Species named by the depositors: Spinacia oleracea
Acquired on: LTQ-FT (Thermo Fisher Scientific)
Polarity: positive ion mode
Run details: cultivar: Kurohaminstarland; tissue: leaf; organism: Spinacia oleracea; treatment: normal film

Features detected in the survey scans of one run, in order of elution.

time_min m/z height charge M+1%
10.08 1382.035 1.2e4 - -
10.08 1105.643 1.2e4 - -
10.08 921.383 1.2e4 - -
10.08 394.884 1.1e4 - -
10.08 394.888 1.1e4 - -
10.08 502.587 7.7e3 - -
10.11 428.576 1.7e4 - -
10.11 552.843 1.6e4 - -
10.11 394.893 1.0e4 - -
10.11 460.705 1.0e4 - -
10.11 368.562 8.1e3 - -
10.14 210.061 2.7e4 - -
10.14 193.034 1.6e4 - -
10.14 234.061 1.5e4 - -
10.14 691.058 1.3e4 - -
10.14 614.273 1.3e4 - -
10.14 631.009 1.2e4 - -
10.14 193.034 1.1e4 - -
10.14 789.779 1.0e4 - -
10.14 552.852 9.5e3 - -
10.14 1153.173 7.6e3 - -
10.17 769.116 2.8e4 1 31
10.17 402.088 2.6e4 1 11
10.17 210.061 2.5e4 - -
10.17 786.143 1.2e4 1 30
10.17 577.089 1.1e4 - -
10.17 234.060 9.1e3 - -
10.17 460.698 8.5e3 - -
10.17 596.062 7.7e3 - -
10.23 437.973 1.5e4 - -
10.23 409.020 1.0e4 - -
10.32 906.431 1.8e4 2 104
10.35 691.027 1.2e4 - -
10.35 614.248 1.1e4 - -
10.35 789.741 9.6e3 - -
10.35 552.826 9.4e3 - -
10.38 438.981 1.7e4 - -
10.38 801.309 1.1e4 - -
10.41 691.012 9.9e3 - -
10.41 552.809 8.1e3 - -
10.41 789.723 7.8e3 - -
10.44 542.145 1.5e4 1 30
10.44 789.763 8.9e3 - -
10.47 614.264 1.0e4 - -
10.50 614.255 9.3e3 - -
10.53 236.184 9.4e3 - -
10.53 691.060 9.0e3 - -
10.57 789.752 8.6e3 - -
10.83 691.023 1.1e4 - -
10.83 614.245 1.0e4 - -
10.83 552.822 9.5e3 - -
10.83 789.737 8.7e3 - -
10.96 691.047 1.0e4 - -
10.96 789.764 8.6e3 - -
10.99 551.854 8.5e3 - -
11.06 552.847 7.7e3 - -
11.16 350.117 1.4e4 - -
11.29 614.261 8.7e3 - -
11.29 236.184 7.8e3 - -
11.42 614.273 9.1e3 - -
11.46 551.353 9.0e3 - -
11.49 236.184 7.5e3 - -
11.52 332.134 2.1e4 1 13
11.52 540.947 1.6e4 - -
11.59 691.066 9.5e3 - -
11.65 552.870 7.8e3 - -
11.82 236.184 7.8e3 - -
11.92 691.064 1.2e4 - -
11.92 325.479 8.9e3 - -
11.92 1105.685 8.8e3 - -
11.95 344.487 1.9e4 - -
11.95 350.117 1.6e4 - -
11.95 614.280 1.4e4 - -
11.95 552.854 1.1e4 - -
11.95 921.408 7.8e3 - -
11.97 691.086 3.1e4 - -
11.97 614.300 3.0e4 - -
11.97 552.871 2.4e4 - -
11.97 789.810 2.3e4 - -
11.97 377.042 1.8e4 1 12
11.97 425.289 1.7e4 - -
12.00 308.085 2.9e4 - -
12.00 789.765 1.6e4 - -
12.00 153.543 1.4e4 - -
12.00 502.591 8.9e3 - -
12.00 502.586 8.7e3 - -
12.00 403.097 7.8e3 - -
12.02 429.119 2.0e4 - -
12.02 691.072 1.6e4 - -
12.02 614.289 1.6e4 - -
12.02 308.582 1.5e4 - -
12.02 552.861 1.3e4 - -
12.02 691.041 1.0e4 - -
12.02 394.907 1.0e4 - -
12.02 502.599 9.5e3 - -
12.02 425.284 9.4e3 - -
12.02 1382.085 9.1e3 - -
12.02 394.903 9.0e3 - -
12.02 502.608 8.6e3 - -
12.05 425.277 8.5e3 - -
12.17 812.421 8.7e3 - -
12.20 614.252 1.0e4 - -
12.20 552.829 9.4e3 - -
12.23 789.752 8.7e3 - -
12.36 307.084 1.1e4 - -
12.42 614.270 2.0e4 - -
12.42 552.845 1.7e4 - -
12.42 789.768 1.7e4 - -
12.42 1382.056 1.4e4 - -
12.42 394.891 1.4e4 - -
12.42 502.586 1.3e4 - -
12.42 460.705 1.2e4 - -
12.46 173.128 2.1e4 - -
12.46 380.301 1.2e4 - -
12.46 368.571 1.0e4 - -
12.46 359.736 1.0e4 - -
12.46 539.584 1.0e4 - -
12.46 338.254 8.7e3 - -
12.46 321.166 8.6e3 - -
12.46 269.799 7.9e3 - -
12.49 245.077 2.0e4 - -
12.49 614.260 1.8e4 - -
12.49 552.836 1.5e4 - -
12.49 1232.793 1.5e4 1 69
12.49 789.755 1.4e4 - -
12.49 173.129 1.4e4 - -
12.49 394.884 1.1e4 - -
12.49 359.732 9.5e3 - -
12.49 539.602 9.5e3 - -
12.49 269.802 8.8e3 - -
12.52 173.128 2.0e4 - -
12.52 691.079 1.9e4 - -
12.52 614.293 1.8e4 - -
12.52 552.865 1.5e4 - -
12.52 394.906 1.1e4 - -
12.52 460.720 1.1e4 - -
12.52 502.603 1.1e4 - -
12.55 398.202 1.6e4 - -
12.55 394.902 1.1e4 - -
12.58 789.793 1.4e4 - -
12.61 332.642 1.6e4 - -
12.64 540.613 1.6e4 - -
12.64 350.117 1.5e4 1 30
12.64 1118.724 1.3e4 1 70
12.67 348.071 2.6e4 - -
12.67 434.214 2.1e4 - -
12.72 404.924 3.0e4 2 33
12.72 405.175 2.9e4 - -
12.72 447.389 1.5e4 - -
12.72 460.709 1.5e4 - -
12.72 558.734 1.2e4 2 54
12.72 612.209 7.9e3 - -
12.75 223.108 2.7e4 - -
12.75 696.236 2.7e4 1 44
12.75 614.280 2.3e4 - -
12.75 789.782 2.1e4 - -
12.75 539.563 1.1e4 - -
12.78 691.069 3.0e4 - -
12.78 552.858 2.6e4 - -
12.78 394.900 1.4e4 - -
12.78 460.714 1.2e4 - -
12.78 394.897 1.2e4 - -
12.78 447.590 9.6e3 - -
12.78 430.135 7.6e3 - -
12.84 614.272 3.2e4 - -
12.84 691.053 3.1e4 - -
12.84 552.847 2.6e4 - -
12.84 789.771 2.4e4 - -
12.84 1382.062 2.0e4 - -
12.84 394.894 2.0e4 - -
12.84 502.590 1.7e4 - -
12.84 425.271 1.7e4 - -
12.84 921.392 1.7e4 - -
12.84 818.293 1.7e4 - -
12.84 1105.664 1.6e4 - -
12.84 368.568 1.5e4 - -
12.84 646.256 1.5e4 1 43
12.84 380.301 1.3e4 - -
12.84 648.272 1.2e4 - -
12.84 345.534 8.0e3 - -
12.84 368.564 8.0e3 - -
12.86 173.129 3.0e4 - -
12.86 691.037 2.7e4 - -
12.86 614.258 2.7e4 - -
12.86 552.834 2.5e4 - -
12.86 1232.793 2.4e4 1 72
12.86 394.885 2.1e4 - -
12.86 460.695 2.0e4 - -
12.86 502.578 1.9e4 - -
12.86 425.259 1.8e4 - -
12.86 132.102 1.6e4 - -
12.86 368.559 1.3e4 - -
12.86 345.524 1.0e4 - -
12.86 132.102 8.6e3 - -
12.89 789.793 2.3e4 - -
12.89 1105.695 1.8e4 - -
12.89 921.410 1.8e4 - -
12.89 425.286 8.1e3 - -
12.92 394.904 1.8e4 - -
12.92 502.588 1.6e4 - -
12.92 425.266 1.5e4 - -
12.92 460.704 1.5e4 - -
12.95 134.052 3.1e4 - -
12.95 614.287 2.9e4 - -
12.95 502.599 1.8e4 - -
12.95 425.279 1.8e4 - -
12.95 460.719 1.8e4 - -
12.95 269.101 1.7e4 - -
12.95 368.577 1.4e4 - -
12.95 364.066 1.3e4 - -
12.95 345.540 8.0e3 - -
13.01 362.086 1.7e4 - -
13.04 570.237 1.1e4 - -
13.07 581.842 1.4e4 - -
13.07 570.638 1.4e4 - -
13.07 558.735 1.2e4 2 68
13.07 441.387 1.1e4 - -
13.07 447.590 1.0e4 - -
13.10 447.189 1.7e4 - -
13.10 350.117 1.5e4 1 26
13.10 441.187 1.3e4 - -
13.10 447.390 1.3e4 - -
13.10 485.037 7.7e3 - -
13.16 541.281 8.7e3 - -
13.20 582.043 8.9e3 - -
13.23 614.280 1.3e4 - -
13.23 570.438 1.3e4 - -
13.32 570.639 1.0e4 - -
13.32 502.575 9.8e3 - -
13.32 298.150 9.7e3 - -
13.32 425.257 8.2e3 - -
13.35 469.354 8.3e3 - -
13.35 581.641 8.0e3 - -
13.38 691.021 1.6e4 - -
13.38 570.238 7.8e3 - -
13.41 441.187 9.9e3 - -
13.44 323.070 2.0e4 2 20
13.44 540.948 2.0e4 - -
13.44 350.117 1.8e4 1 24
13.44 789.733 1.3e4 - -
13.44 921.349 9.2e3 - -
13.44 699.161 8.5e3 - -
13.47 416.119 2.1e4 1 16
13.47 587.743 1.5e4 - -
13.47 587.577 1.0e4 3 76
13.47 551.854 9.0e3 - -
13.47 460.695 7.8e3 - -
13.50 614.241 1.4e4 - -
13.50 552.822 1.2e4 - -
13.50 344.134 1.2e4 - -
13.50 394.875 9.0e3 - -
13.50 1105.612 8.4e3 - -
13.50 425.249 8.4e3 - -
13.50 460.686 8.4e3 - -
13.53 789.748 1.3e4 - -
13.53 921.367 9.6e3 - -
13.53 394.879 9.1e3 - -
13.53 460.691 9.0e3 - -
13.56 654.871 8.3e3 - -
13.56 519.417 7.6e3 - -
13.59 540.613 2.3e4 - -
13.59 629.401 1.2e4 - -
13.59 450.991 8.1e3 - -
13.59 447.991 7.9e3 - -
13.62 418.135 2.5e4 - -
13.62 672.277 1.2e4 - -
13.62 733.966 1.2e4 3 91
13.62 367.153 8.3e3 - -
13.65 671.776 1.6e4 3 75
13.65 691.068 1.2e4 - -
13.65 552.856 1.0e4 - -
13.68 614.274 1.6e4 - -
13.68 1382.054 1.2e4 - -
13.68 576.237 1.1e4 - -
13.68 629.544 1.1e4 - -
13.68 576.379 9.6e3 - -
13.68 659.672 8.5e3 - -
13.68 464.225 8.4e3 - -
13.68 671.608 7.7e3 - -
13.71 691.047 2.1e4 - -
13.71 552.842 1.8e4 - -
13.71 789.764 1.6e4 - -
13.71 734.132 1.6e4 - -
13.71 732.135 1.6e4 - -
13.71 394.888 1.5e4 - -
13.71 425.263 1.4e4 - -
13.71 460.702 1.3e4 - -
13.71 502.579 1.3e4 - -
13.71 1105.655 1.1e4 - -
13.71 629.257 1.0e4 - -
13.71 368.564 8.9e3 - -
13.71 549.895 8.2e3 - -
13.71 487.979 8.0e3 - -
13.71 734.466 7.9e3 - -
13.74 552.831 1.4e4 - -
13.74 448.193 1.4e4 - -
13.74 240.146 1.0e4 - -
13.74 487.868 9.8e3 - -
13.74 549.353 9.6e3 - -
13.74 394.883 8.8e3 - -
13.77 538.128 2.5e4 1 22
13.77 614.256 1.8e4 - -
13.77 488.091 1.7e4 - -
13.77 671.943 1.3e4 - -
13.77 385.171 1.2e4 - -
13.77 329.117 1.0e4 - -
13.80 877.558 2.2e4 - -
13.80 921.386 1.1e4 - -
13.80 626.956 8.3e3 - -
13.80 309.998 8.1e3 - -
13.80 878.161 8.1e3 - -
13.80 539.601 8.0e3 - -
13.80 448.394 8.0e3 - -
13.80 359.735 7.6e3 - -
13.83 548.602 2.4e4 - -
13.83 627.689 2.3e4 - -
13.83 877.358 1.9e4 - -
13.83 559.489 1.4e4 2 53
13.83 559.739 1.3e4 2 53
13.86 447.993 2.9e4 - -
13.86 447.792 2.2e4 - -
13.86 877.759 2.2e4 - -
13.86 614.263 1.6e4 - -
13.86 877.959 1.5e4 - -
13.86 552.836 1.2e4 - -
13.89 430.192 3.1e4 - -
13.89 487.980 1.3e4 - -
13.89 236.184 1.2e4 - -
13.89 551.353 1.1e4 - -
13.89 799.994 9.5e3 - -
13.92 447.199 2.3e4 1 25
13.92 1139.656 1.6e4 - -
13.92 451.122 1.3e4 - -
13.92 413.166 1.1e4 - -
13.92 614.287 9.0e3 - -
13.92 395.155 8.2e3 - -
13.95 334.161 1.4e4 - -
13.98 478.138 1.1e4 - -
13.98 447.792 7.9e3 - -
14.05 236.184 1.1e4 - -
14.08 614.269 1.3e4 - -
14.08 789.776 1.2e4 - -
14.08 168.102 9.4e3 - -
14.11 541.282 1.0e4 - -
14.14 502.601 8.3e3 - -
14.14 425.279 8.1e3 - -
14.18 236.184 1.2e4 - -
14.21 691.084 1.2e4 - -
14.21 552.868 1.0e4 - -
14.21 271.075 9.6e3 - -
14.21 502.609 7.9e3 - -
14.21 394.908 7.9e3 - -
14.24 540.613 2.5e4 3 93
14.24 691.066 1.7e4 - -
14.24 614.284 1.6e4 - -
14.24 921.404 9.9e3 - -
14.24 460.712 9.6e3 - -
14.24 425.275 9.3e3 - -
14.24 1382.078 9.3e3 - -
14.27 789.786 1.2e4 - -
14.27 502.594 9.6e3 - -
14.27 394.901 8.1e3 - -
14.34 627.258 1.2e4 - -
14.37 733.629 1.2e4 3 125
14.37 789.764 1.2e4 - -
14.37 469.354 7.9e3 - -
14.40 635.256 1.3e4 - -
14.40 552.840 1.3e4 - -
14.40 733.796 1.2e4 - -
14.40 1382.046 9.2e3 - -
14.40 502.580 8.4e3 - -
14.43 236.184 1.2e4 - -
14.46 614.267 1.5e4 - -
14.50 541.282 1.0e4 - -
14.50 460.704 9.8e3 - -
14.50 425.267 9.7e3 - -
14.53 374.109 3.1e4 - -
14.53 551.227 1.5e4 - -
14.53 425.254 8.4e3 - -
14.53 1105.636 8.2e3 - -
14.53 502.572 8.2e3 - -
14.53 921.369 7.9e3 - -
14.53 460.691 7.8e3 - -
14.56 552.827 1.1e4 - -
14.56 789.745 1.0e4 - -
14.56 394.878 8.8e3 - -
14.62 677.675 1.2e4 - -
14.62 425.269 1.0e4 - -
14.62 551.353 9.5e3 - -
14.65 644.759 1.6e4 - -
14.65 789.777 1.3e4 - -
14.68 552.854 1.4e4 - -
14.68 460.708 9.7e3 - -
14.68 460.714 9.6e3 - -
14.71 671.471 1.6e4 - -
14.71 671.270 1.4e4 - -
14.71 394.899 1.2e4 - -
14.74 691.075 1.7e4 - -
14.74 614.290 1.7e4 - -
14.74 552.865 1.6e4 - -
